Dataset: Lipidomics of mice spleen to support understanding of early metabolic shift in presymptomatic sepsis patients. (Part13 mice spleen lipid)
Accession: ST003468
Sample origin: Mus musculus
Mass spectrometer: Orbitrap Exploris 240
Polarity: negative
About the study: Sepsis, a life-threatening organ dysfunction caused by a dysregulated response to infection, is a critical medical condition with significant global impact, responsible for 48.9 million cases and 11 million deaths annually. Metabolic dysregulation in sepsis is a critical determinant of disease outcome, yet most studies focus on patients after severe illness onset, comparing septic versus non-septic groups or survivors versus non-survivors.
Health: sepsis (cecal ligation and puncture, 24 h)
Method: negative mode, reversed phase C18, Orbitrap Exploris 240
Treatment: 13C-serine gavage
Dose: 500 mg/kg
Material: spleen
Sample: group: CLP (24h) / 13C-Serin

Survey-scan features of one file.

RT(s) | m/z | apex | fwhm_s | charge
285 | 372.901 | 4.0e5 | 8 | -
285 | 847.161 | 3.9e5 | 4 | -
285 | 849.084 | 3.8e5 | 6 | -
285 | 908.060 | 3.2e5 | 12 | -
286 | 920.030 | 1.0e6 | 14 | -
286 | 828.196 | 1.0e6 | 5 | -
286 | 805.096 | 8.8e5 | 4 | -
286 | 201.071 | 7.1e5 | 4 | -
286 | 837.175 | 6.7e5 | 6 | 1
286 | 505.123 | 6.3e5 | 5 | -
286 | 922.028 | 6.2e5 | 14 | -
286 | 840.173 | 6.1e5 | 5 | -
286 | 915.192 | 5.2e5 | 7 | -
286 | 507.121 | 4.4e5 | 6 | -
286 | 941.146 | 3.8e5 | 11 | -
286 | 201.052 | 3.3e5 | 4 | -
286 | 899.082 | 3.2e5 | 6 | -
286 | 848.087 | 3.0e5 | 7 | -
286 | 227.493 | 3.0e5 | 6 | -
286 | 943.146 | 2.5e5 | 8 | -
286 | 203.074 | 1.0e6 | 5 | -
286 | 857.114 | 6.3e5 | 5 | 1
286 | 243.053 | 4.9e5 | 4 | -
286 | 783.188 | 4.7e5 | 6 | -
286 | 581.140 | 4.6e5 | 6 | -
286 | 200.802 | 4.4e5 | 4 | -
286 | 889.172 | 4.3e5 | 6 | -
287 | 923.141 | 4.9e5 | 8 | 1
287 | 943.068 | 3.8e5 | 12 | -
287 | 901.080 | 3.8e5 | 6 | -
287 | 910.073 | 3.3e5 | 5 | -
287 | 917.079 | 2.6e5 | 6 | -
288 | 886.116 | 3.9e5 | 8 | -
288 | 570.846 | 2.7e5 | 9 | -
289 | 579.070 | 3.7e5 | 3 | -
289 | 847.161 | 2.9e5 | 4 | -
289 | 618.477 | 2.1e5 | 4 | -
289 | 508.876 | 2.0e5 | 3 | -
289 | 942.148 | 2.0e5 | 6 | -
290 | 872.185 | 3.3e5 | 4 | -
290 | 898.079 | 2.9e5 | 6 | -
290 | 915.089 | 2.4e5 | 4 | -
290 | 916.189 | 1.8e5 | 3 | -
290 | 929.071 | 1.8e5 | 5 | -
290 | 953.097 | 1.7e5 | 3 | -
291 | 918.032 | 6.2e5 | 11 | 1
291 | 921.030 | 5.6e5 | 13 | -
291 | 905.062 | 5.5e5 | 12 | -
291 | 907.060 | 4.6e5 | 14 | -
291 | 893.154 | 3.3e5 | 5 | 1
291 | 880.060 | 3.0e5 | 7 | -
291 | 857.519 | 1.8e5 | 4 | -
292 | 695.130 | 3.3e5 | 5 | 1
293 | 704.026 | 1.8e5 | 5 | 1
295 | 699.094 | 6.0e5 | 5 | 1
295 | 871.007 | 5.2e5 | 5 | 1
295 | 963.989 | 2.5e5 | 5 | 1
295 | 955.096 | 2.4e5 | 3 | 1
295 | 788.147 | 2.3e5 | 5 | -
296 | 857.131 | 1.2e6 | 6 | 1
296 | 905.978 | 1.2e6 | 5 | 1
296 | 806.134 | 8.0e5 | 5 | 1
296 | 903.980 | 7.7e5 | 6 | 1
296 | 934.067 | 6.0e5 | 5 | 1
296 | 869.009 | 3.7e5 | 6 | 1
296 | 974.020 | 3.3e5 | 5 | 1
296 | 581.049 | 3.2e5 | 5 | 1
296 | 919.165 | 2.8e5 | 5 | 1
296 | 787.147 | 2.7e5 | 5 | -
296 | 889.031 | 2.1e5 | 5 | -
296 | 913.015 | 2.1e5 | 4 | -
296 | 718.105 | 2.0e5 | 5 | -
296 | 929.063 | 1.9e5 | 5 | -
296 | 948.118 | 1.8e5 | 6 | -
297 | 877.113 | 1.0e6 | 5 | 1
297 | 938.090 | 4.7e5 | 7 | 1
297 | 653.088 | 3.9e5 | 3 | 1
297 | 965.990 | 3.1e5 | 5 | 1
297 | 879.039 | 2.7e5 | 5 | -
297 | 930.060 | 2.4e5 | 5 | -
297 | 717.105 | 2.1e5 | 5 | -
297 | 939.013 | 2.1e5 | 5 | 1
297 | 932.062 | 2.0e5 | 6 | 1
297 | 845.533 | 1.2e6 | 5 | 1
297 | 799.139 | 3.4e5 | 10 | 1
297 | 849.110 | 1.9e5 | 5 | 1
297 | 912.016 | 1.9e5 | 7 | -
298 | 818.066 | 2.8e5 | 5 | 1
301 | 920.032 | 2.7e5 | 7 | -
301 | 566.443 | 2.0e5 | 5 | 1
302 | 341.049 | 2.1e5 | 18 | -
303 | 829.134 | 1.8e5 | 9 | 1
303 | 922.560 | 1.7e5 | 5 | 1
303 | 848.057 | 2.5e5 | 7 | 1
303 | 858.086 | 1.8e5 | 11 | 1
305 | 893.154 | 2.2e5 | 7 | -
306 | 255.822 | 1.8e5 | 18 | -
307 | 917.098 | 2.9e5 | 5 | 1
307 | 894.155 | 2.2e5 | 5 | 1
307 | 919.082 | 2.1e5 | 5 | 1
307 | 927.972 | 1.7e5 | 5 | 1
307 | 953.121 | 7.5e5 | 5 | 1
307 | 803.105 | 5.8e5 | 5 | 1
307 | 849.110 | 4.4e5 | 5 | 1
307 | 999.131 | 2.7e5 | 5 | -
307 | 1067.114 | 2.0e5 | 6 | 1
307 | 446.376 | 1.8e5 | 5 | 1
307 | 727.108 | 1.8e5 | 13 | -
307 | 502.138 | 1.7e5 | 16 | -
307 | 839.082 | 1.7e5 | 5 | 1
308 | 821.533 | 1.6e6 | 6 | 1
308 | 210.950 | 5.9e5 | 27 | -
308 | 745.113 | 4.4e5 | 7 | 1
308 | 588.467 | 3.8e5 | 5 | 1
308 | 817.157 | 3.4e5 | 6 | 1
308 | 1000.130 | 2.8e5 | 5 | 1
308 | 257.819 | 2.1e5 | 20 | -
308 | 299.002 | 2.1e5 | 25 | -
308 | 689.156 | 2.1e5 | 5 | 1
309 | 769.145 | 3.3e5 | 5 | 1
309 | 653.181 | 2.7e5 | 5 | 1
309 | 623.168 | 2.7e5 | 5 | -
310 | 667.135 | 1.4e6 | 7 | 1
310 | 764.036 | 6.9e5 | 6 | 1
310 | 712.058 | 5.5e5 | 4 | 1
310 | 788.074 | 5.0e5 | 5 | 1
310 | 662.084 | 4.6e5 | 5 | 1
310 | 696.092 | 4.5e5 | 3 | -
310 | 695.995 | 4.1e5 | 7 | 1
310 | 774.066 | 3.9e5 | 5 | 1
310 | 461.116 | 3.9e5 | 6 | 1
310 | 924.044 | 3.7e5 | 5 | 1
310 | 722.087 | 3.7e5 | 3 | 1
310 | 249.978 | 3.5e5 | 24 | -
310 | 741.075 | 3.4e5 | 3 | 1
310 | 709.181 | 3.3e5 | 7 | 1
310 | 235.926 | 3.3e5 | 77 | -
310 | 798.102 | 3.3e5 | 4 | 1
310 | 693.997 | 3.2e5 | 7 | -
310 | 686.060 | 3.1e5 | 3 | 1
310 | 215.868 | 2.9e5 | 17 | -
310 | 754.008 | 2.7e5 | 7 | 1
310 | 792.071 | 2.5e5 | 4 | 1
310 | 747.113 | 2.3e5 | 7 | 1
310 | 934.085 | 2.2e5 | 4 | -
310 | 239.949 | 2.2e5 | 3 | -
310 | 702.030 | 2.1e5 | 7 | 1
310 | 727.032 | 2.1e5 | 5 | 1
310 | 935.086 | 2.1e5 | 3 | 1
310 | 737.061 | 1.8e5 | 3 | -
310 | 782.042 | 1.8e5 | 3 | -
310 | 671.099 | 1.1e6 | 5 | 1
310 | 914.009 | 3.3e5 | 5 | 1
310 | 756.005 | 3.1e5 | 7 | 1
310 | 579.161 | 3.0e5 | 6 | 1
310 | 818.067 | 2.0e5 | 17 | -
310 | 624.169 | 1.8e5 | 5 | -
311 | 916.006 | 3.8e5 | 5 | 1
311 | 906.114 | 3.6e5 | 5 | 1
311 | 859.131 | 3.5e5 | 7 | 1
311 | 881.519 | 3.2e5 | 5 | 1
311 | 949.163 | 2.0e5 | 6 | 1
312 | 769.502 | 5.3e5 | 5 | 1
312 | 996.095 | 2.4e5 | 4 | 1
312 | 819.066 | 1.8e5 | 7 | -
313 | 207.837 | 3.3e5 | 20 | -
315 | 840.008 | 5.9e5 | 4 | 1
315 | 838.011 | 5.2e5 | 5 | 1
315 | 755.115 | 4.7e5 | 4 | 1
315 | 829.115 | 4.4e5 | 3 | 1
315 | 829.980 | 2.6e5 | 4 | 1
315 | 848.040 | 2.4e5 | 3 | -
315 | 774.038 | 2.0e5 | 3 | -
315 | 776.037 | 1.7e5 | 3 | -
316 | 824.544 | 1.9e5 | 5 | -
316 | 850.038 | 1.8e5 | 5 | 1
317 | 831.112 | 8.3e5 | 7 | -
317 | 833.111 | 6.4e5 | 6 | -
317 | 815.141 | 5.9e5 | 7 | -
317 | 866.007 | 3.9e5 | 5 | 1
317 | 903.980 | 2.3e5 | 3 | -
318 | 203.087 | 1.2e6 | 5 | -
318 | 802.121 | 9.7e5 | 7 | 1
318 | 835.033 | 7.9e5 | 7 | 1
318 | 891.061 | 7.6e5 | 6 | -
318 | 653.086 | 7.3e5 | 5 | -
318 | 816.143 | 5.9e5 | 6 | 1
318 | 654.088 | 5.6e5 | 5 | 1
318 | 891.008 | 4.7e5 | 5 | 1
318 | 744.069 | 4.2e5 | 4 | -
318 | 931.012 | 2.6e5 | 6 | -
318 | 632.493 | 2.4e5 | 7 | -
318 | 781.065 | 2.1e5 | 5 | -
318 | 918.026 | 1.9e5 | 7 | -
318 | 811.128 | 1.0e6 | 5 | 1
318 | 834.036 | 7.2e5 | 5 | -
318 | 876.037 | 5.7e5 | 7 | 1
318 | 744.052 | 5.6e5 | 6 | -
318 | 744.227 | 5.2e5 | 5 | -
318 | 203.074 | 4.4e5 | 5 | -
